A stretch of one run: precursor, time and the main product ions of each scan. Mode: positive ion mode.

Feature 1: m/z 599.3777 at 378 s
peaks = [(169.0499,16),(203.1062,9),(204.1374,12),(219.1014,10),(229.0876,14),(230.1181,48),(231.1181,12),(232.1331,84),(233.1349,11),(247.0960,27),(248.1282,17),(257.0817,31),(258.1125,10),(260.1305,11),(275.0931,24),(276.1230,93),(277.1275,12),(278.1391,13),(285.0737,11),(293.1023,13),(294.1326,31),(295.1384,10),(303.0877,13),(303.1586,10),(304.1176,48),(322.1279,89),(323.1333,15),(331.1551,100),(332.1563,15),(349.1657,21),(378.1926,25),(390.2258,11),(546.3071,13),(548.3158,47),(596.3793,20),(597.3844,12)]

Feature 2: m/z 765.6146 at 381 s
peaks = [(453.3488,1),(765.6140,100)]

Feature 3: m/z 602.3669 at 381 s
peaks = [(123.0422,3),(123.0824,1),(137.0582,2),(151.0731,1),(181.0828,2),(195.0972,2),(197.0795,1),(209.0771,2),(221.1142,1),(223.0935,2),(237.0921,2),(251.1091,2),(255.1217,2),(267.1186,1),(269.1310,1),(276.1252,1),(279.1029,2),(279.1589,2),(295.1494,1),(307.0974,2),(327.1389,1),(329.1599,2),(331.1551,1),(341.1577,2),(353.1780,3),(354.1797,1),(472.2248,1),(474.2485,1),(490.2428,1),(502.3159,1),(528.2904,1),(546.3049,11),(547.3062,3),(548.3176,5),(549.3195,1),(602.3667,100)]

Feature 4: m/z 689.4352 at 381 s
peaks = [(97.0622,1),(123.0425,7),(123.0804,2),(137.0585,3),(165.0514,2),(181.0824,3),(195.1004,3),(197.0798,3),(209.0807,2),(225.1086,2),(237.1092,2),(251.1078,3),(255.1222,2),(265.0898,2),(267.1186,2),(279.1039,5),(307.0977,5),(325.1291,2),(325.1792,3),(329.1574,4),(341.1660,2),(351.1587,2),(353.1763,11),(369.1925,2),(381.1746,4),(383.1934,2),(385.1842,2),(387.2036,2),(408.2392,2),(427.2448,2),(517.3251,4),(546.3433,2),(633.3728,7),(634.3838,2),(686.4426,3),(689.4348,100)]

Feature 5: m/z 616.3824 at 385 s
peaks = [(105.0334,2),(121.0647,1),(123.0431,3),(123.0796,1),(137.0563,3),(169.0514,2),(177.0887,2),(181.0841,2),(195.1004,2),(197.0787,3),(209.0794,2),(239.1255,1),(244.1367,2),(246.1490,3),(253.1056,1),(255.1229,2),(290.1440,2),(295.1134,2),(295.1523,2),(308.1516,1),(309.1632,1),(311.1419,1),(318.1337,2),(329.1574,3),(336.1448,4),(345.1618,1),(353.1905,2),(369.1665,3),(488.2604,2),(506.2724,3),(560.3201,11),(561.3236,3),(562.3371,29),(563.3365,6),(564.3395,1),(616.3818,100)]

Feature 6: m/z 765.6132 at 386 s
peaks = [(123.0417,2),(137.0569,1),(163.0708,1),(179.1050,1),(181.0843,1),(184.0740,1),(193.0833,1),(195.0987,1),(197.0786,1),(205.0831,1),(209.0787,1),(211.0947,2),(223.0920,1),(235.1308,1),(237.1084,1),(255.1214,1),(265.1084,1),(269.1375,1),(277.1416,1),(311.1429,1),(329.1645,1),(351.2119,1),(367.1322,1),(369.1896,1),(387.2049,1),(451.1944,1),(453.3414,1),(454.3553,1),(459.2216,1),(535.3227,2),(536.3275,1),(707.4077,1),(762.4755,16),(763.4826,11),(763.5973,1),(765.6139,100)]

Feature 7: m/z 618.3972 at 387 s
peaks = [(105.0331,8),(123.0418,15),(137.0570,12),(179.0675,5),(181.0849,10),(193.0851,6),(195.1010,6),(197.0779,6),(209.0771,8),(235.1322,6),(237.1120,4),(253.1412,5),(255.1197,10),(267.1048,5),(279.1619,6),(283.1177,6),(293.1438,4),(295.0942,8),(295.1512,8),(297.1346,5),(311.1497,7),(313.1645,7),(327.1811,4),(329.1556,13),(369.1709,9),(475.9908,5),(540.0074,15),(542.3086,4),(558.0124,4),(560.3153,10),(561.3188,5),(562.3397,7),(615.4488,7),(616.3839,100),(616.4612,4),(618.3959,93)]

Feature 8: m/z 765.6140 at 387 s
peaks = [(123.0410,2),(137.0560,2),(177.0877,1),(179.0646,1),(181.0849,2),(183.0655,1),(184.0726,1),(193.0839,1),(194.0869,1),(195.0996,1),(207.0998,1),(209.0795,2),(211.0939,1),(223.0954,1),(237.1110,2),(239.1271,1),(251.1249,1),(253.1053,1),(255.1174,1),(277.1482,1),(279.1191,1),(283.1153,1),(329.1518,1),(351.1812,1),(381.1909,1),(387.2041,1),(397.1901,1),(403.1968,1),(443.2342,1),(453.3466,1),(535.3188,2),(762.4822,2),(763.4178,1),(763.4761,2),(763.5985,2),(765.6129,100)]

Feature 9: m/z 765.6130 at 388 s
peaks = [(97.0649,1),(109.1013,1),(123.0426,3),(137.0572,1),(181.0815,2),(193.0829,2),(195.0995,3),(197.0778,2),(209.0814,2),(211.0943,2),(235.0986,1),(235.1273,1),(237.1114,1),(239.0867,1),(255.1190,2),(271.1155,1),(295.1216,1),(311.1424,1),(325.1619,1),(330.1652,1),(345.1534,1),(351.1479,1),(369.1899,1),(381.1897,1),(383.1682,1),(385.1805,1),(387.1995,1),(399.1952,1),(403.1934,2),(409.2159,2),(453.3452,1),(465.2399,1),(763.4558,1),(763.5210,1),(763.5970,1),(765.6130,100)]

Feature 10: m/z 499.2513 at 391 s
peaks = [(121.0614,21),(123.0427,100),(123.0812,23),(137.0586,53),(151.0733,18),(153.0517,25),(163.0731,24),(165.0535,24),(177.0929,21),(179.0686,43),(179.1032,27),(181.0826,79),(183.0627,18),(193.0840,24),(195.0980,38),(197.0767,34),(209.0742,22),(221.1145,17),(223.0954,53),(235.1307,29),(237.1118,73),(239.1242,19),(249.1119,19),(251.1273,32),(253.1041,29),(253.1362,25),(255.1189,46),(267.1195,26),(293.1390,24),(295.1533,20),(296.1578,18),(309.1667,18),(311.1424,19),(367.1771,22),(497.2818,24),(499.2528,27)]

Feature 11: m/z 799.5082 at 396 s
peaks = [(91.0395,1),(123.0422,2),(137.0590,1),(151.0735,3),(181.0838,2),(195.0997,1),(197.0777,1),(209.0785,1),(219.1251,3),(223.0928,1),(237.1100,1),(253.1046,1),(266.1518,1),(279.1576,13),(280.1599,2),(309.1667,1),(360.2126,3),(381.1891,1),(385.1845,1),(407.2411,25),(408.2445,6),(409.2496,1),(425.2185,1),(427.1920,1),(488.2988,16),(489.3015,4),(490.3052,1),(503.2766,1),(623.5074,1),(663.4086,18),(664.4080,7),(665.4162,2),(743.4549,2),(796.5167,1),(797.4967,2),(799.5073,100)]

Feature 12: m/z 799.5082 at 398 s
peaks = [(91.0410,3),(123.0428,4),(137.0553,3),(151.0728,4),(181.0849,2),(183.0635,2),(184.0738,2),(209.0774,3),(219.1267,2),(253.1042,3),(266.1470,1),(267.1216,1),(279.1556,3),(283.1192,2),(397.1804,1),(407.2415,41),(408.2451,8),(415.1946,2),(423.2068,2),(429.2014,2),(455.2276,2),(488.2983,29),(489.3032,10),(490.3136,2),(504.2750,2),(577.3557,2),(578.3525,4),(579.3526,2),(652.4248,2),(653.4250,2),(663.4081,11),(664.4073,3),(732.4652,4),(733.4603,1),(797.5004,1),(799.5076,100)]

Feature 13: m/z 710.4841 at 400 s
peaks = [(179.0350,12),(256.1332,16),(260.0928,12),(260.1281,10),(274.1418,11),(284.1292,81),(285.1303,18),(286.1445,43),(287.1457,9),(300.1231,12),(302.1397,62),(303.1415,13),(304.1530,13),(312.1251,24),(314.1394,17),(328.1189,13),(330.1351,100),(331.1373,19),(332.1464,17),(346.1319,14),(348.1454,52),(349.1500,9),(358.1281,17),(358.2031,26),(374.1249,35),(376.1403,77),(377.1427,14),(384.1844,9),(386.1976,61),(387.2000,14),(394.1490,21),(404.2068,22),(430.1881,16),(450.2122,14),(460.2722,15),(506.2705,8)]

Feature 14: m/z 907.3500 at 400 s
peaks = [(123.0410,1),(137.0580,1),(193.0841,1),(195.0971,1),(197.0800,2),(211.1043,1),(235.1304,1),(237.1086,1),(239.0898,1),(267.1197,1),(271.1122,1),(295.1516,1),(309.0914,1),(325.1640,1),(339.1408,1),(357.1548,1),(381.1911,1),(385.1821,1),(399.2043,1),(407.2409,2),(453.2122,1),(457.2298,1),(488.2974,1),(515.1948,1),(595.3221,1),(649.3839,1),(650.3938,1),(651.4115,10),(652.4130,4),(788.4627,1),(904.4658,1),(904.5644,1),(905.5825,1),(907.3507,100)]

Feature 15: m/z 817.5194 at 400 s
peaks = [(123.0414,2),(137.0600,1),(138.0639,1),(181.0835,1),(184.0730,1),(193.0855,1),(195.1026,1),(197.0775,1),(209.0782,1),(235.1260,1),(239.1237,1),(251.1264,1),(255.1220,1),(293.1751,1),(311.1505,1),(325.1617,1),(327.1370,1),(329.1554,1),(333.1449,1),(341.1642,1),(369.1917,1),(385.1884,1),(441.1987,1),(443.2256,1),(455.1837,1),(455.2251,1),(515.2536,1),(645.4133,1),(651.4077,1),(732.4578,1),(761.4610,3),(762.4564,1),(814.5256,2),(815.5316,1),(815.5801,1),(817.5195,100)]

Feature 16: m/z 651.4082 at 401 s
peaks = [(123.0413,1),(137.0564,1),(181.0855,1),(193.0847,1),(209.0797,1),(223.0956,1),(237.1103,1),(255.1225,1),(279.1565,3),(295.1541,1),(323.1462,1),(337.1594,1),(353.1595,1),(475.2700,1),(519.2554,1),(521.2725,1),(539.2864,1),(593.3302,5),(594.3323,1),(595.3439,8),(596.3489,2),(597.3538,1),(649.3926,39),(651.4083,100)]

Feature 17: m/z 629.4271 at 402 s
peaks = [(123.0412,49),(137.0583,33),(175.0763,23),(179.0353,17),(179.1064,14),(181.0843,39),(193.0845,20),(195.1005,17),(197.0787,20),(203.0708,62),(209.0782,32),(221.0799,43),(231.0629,16),(237.1124,24),(249.0770,24),(249.1518,24),(251.1277,18),(253.1064,18),(253.1422,18),(255.1190,36),(263.1269,13),(267.1219,17),(277.1436,100),(293.0637,27),(295.1536,24),(305.1381,38),(309.1672,14),(313.1645,13),(323.1459,18),(325.1629,19),(329.1582,43),(341.1550,14),(349.1317,13),(351.2148,26),(379.2126,28),(627.3788,27)]

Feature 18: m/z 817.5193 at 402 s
peaks = [(123.0421,9),(137.0571,7),(139.0748,4),(181.0854,6),(183.0616,3),(184.0736,4),(193.0837,4),(195.0994,5),(197.0762,5),(209.0788,7),(211.0966,3),(221.1123,3),(223.0952,4),(237.1109,5),(251.1281,5),(253.1079,3),(253.1420,4),(255.1211,4),(283.1191,4),(307.1518,3),(309.1301,4),(311.1479,6),(381.1874,4),(385.1878,3),(397.1849,3),(407.2446,8),(408.2427,5),(415.1938,3),(443.2184,4),(455.2249,4),(664.4210,3),(813.5155,3),(814.5226,9),(815.4138,3),(815.5294,5),(817.5195,100)]

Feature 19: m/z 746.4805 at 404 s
peaks = [(688.4025,5),(689.4076,2),(690.4172,5),(691.4217,2),(744.4656,83),(746.4803,100)]

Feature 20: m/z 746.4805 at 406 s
peaks = [(616.3495,1),(634.3577,1),(688.4025,3),(689.4051,1),(690.4188,5),(691.4208,2),(744.4653,52),(746.4807,100)]

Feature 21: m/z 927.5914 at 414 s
peaks = [(91.0373,1),(123.0417,2),(137.0569,1),(138.0667,1),(151.0729,3),(163.0630,1),(181.0844,1),(219.1244,5),(220.1265,1),(237.1101,1),(253.1046,1),(255.1219,1),(266.1492,5),(267.1209,1),(279.1569,5),(280.1587,1),(347.2055,3),(348.2137,1),(360.2153,2),(407.1651,1),(407.2407,15),(408.2437,5),(409.2496,1),(459.2178,1),(488.2954,2),(499.2513,1),(501.2257,1),(535.3215,1),(616.3822,17),(617.3856,5),(618.3869,1),(663.4081,6),(664.4137,2),(925.5634,1),(925.6162,2),(927.5914,100)]

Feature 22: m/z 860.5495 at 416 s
peaks = [(804.4865,3),(805.4899,1),(858.5331,7),(860.5490,100)]

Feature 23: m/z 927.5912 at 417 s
peaks = [(123.0404,2),(137.0556,2),(151.0704,2),(166.0974,3),(181.0853,2),(193.0825,3),(195.0971,2),(209.0793,3),(222.1224,2),(239.1232,3),(266.1478,15),(267.1524,3),(279.1574,14),(281.1366,2),(283.1144,2),(311.1443,2),(327.1357,2),(360.2183,6),(407.2416,14),(408.2448,4),(417.2093,2),(443.2190,2),(477.2387,2),(501.2293,3),(502.2226,3),(571.2878,2),(616.3799,5),(663.4059,17),(664.4081,7),(665.4054,3),(705.4297,4),(706.4407,3),(860.5496,5),(925.5785,2),(925.6317,3),(927.5912,100)]

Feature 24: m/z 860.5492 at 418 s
peaks = [(802.4718,1),(804.4863,3),(805.4898,1),(858.5338,15),(860.5492,100)]

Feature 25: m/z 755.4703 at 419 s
peaks = [(123.0398,3),(137.0575,3),(181.0841,2),(197.0805,3),(209.0798,4),(223.0939,3),(237.1098,4),(253.1031,3),(255.1216,3),(257.0822,3),(267.1188,4),(273.0753,3),(275.0916,3),(301.0721,4),(303.0833,2),(319.0833,7),(321.0969,5),(329.1437,3),(331.1501,3),(347.0770,3),(357.1361,3),(359.1440,2),(365.0874,3),(367.1094,2),(369.1891,3),(375.1441,5),(377.1624,5),(385.1835,3),(393.1558,2),(421.1485,2),(431.2034,3),(433.2251,3),(699.4062,2),(753.3944,3),(753.4570,11),(755.4718,100)]

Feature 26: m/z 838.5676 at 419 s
peaks = [(123.0413,8),(310.1440,11),(328.1517,17),(338.1404,44),(340.1509,8),(356.1504,41),(357.1544,10),(358.1641,8),(374.1587,21),(382.1293,11),(384.1447,54),(384.2156,10),(386.1558,7),(400.1406,10),(402.1553,100),(403.1591,21),(412.2147,15),(420.1648,22),(430.1485,17),(430.2216,11),(438.1898,8),(440.2068,23),(441.2089,7),(448.1600,35),(449.1652,8),(456.2011,11),(458.2167,54),(459.2222,13),(476.2289,9),(486.2863,19),(504.2248,21),(514.2797,37),(515.2836,12),(532.2891,12),(588.3542,13),(634.3555,8)]

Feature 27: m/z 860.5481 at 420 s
peaks = [(123.0416,1),(137.0574,1),(197.0773,1),(209.0785,1),(237.1101,1),(415.1754,1),(527.3037,1),(730.4127,1),(802.4728,2),(803.4770,1),(804.4905,3),(805.4868,2),(858.5336,57),(860.5485,100)]

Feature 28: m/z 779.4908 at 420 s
peaks = [(721.4122,1),(722.4172,1),(723.4273,4),(724.4318,1),(777.4758,25),(779.4911,100)]

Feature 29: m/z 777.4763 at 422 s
peaks = [(123.0409,1),(279.1559,1),(603.3508,1),(647.3403,1),(649.3617,1),(703.3963,1),(721.4133,5),(722.4161,2),(723.4264,3),(724.4308,1),(774.5104,1),(775.5146,1),(777.4764,100)]

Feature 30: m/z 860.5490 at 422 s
peaks = [(123.0421,2),(137.0582,1),(151.0751,1),(181.0838,1),(193.0809,1),(195.0998,2),(197.0794,2),(209.0782,1),(221.1152,1),(223.0926,1),(237.1070,1),(251.1252,1),(253.1050,1),(253.1423,2),(255.1211,1),(266.1508,1),(267.1213,1),(279.1566,2),(283.1185,1),(311.1461,1),(351.1814,1),(385.1834,1),(399.1950,1),(407.2439,1),(415.1816,1),(425.1799,1),(427.1953,1),(439.1972,1),(459.2135,1),(471.2403,1),(535.3217,1),(730.4122,1),(804.4824,3),(805.4944,2),(858.5323,12),(860.5486,100)]

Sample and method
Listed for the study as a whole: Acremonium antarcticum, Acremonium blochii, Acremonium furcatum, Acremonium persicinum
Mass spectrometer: impact HD
Preparation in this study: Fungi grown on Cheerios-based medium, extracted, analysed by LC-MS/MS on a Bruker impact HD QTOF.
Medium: Cheerios-based medium
Method: LC-MS/MS, Bruker impact HD
Project: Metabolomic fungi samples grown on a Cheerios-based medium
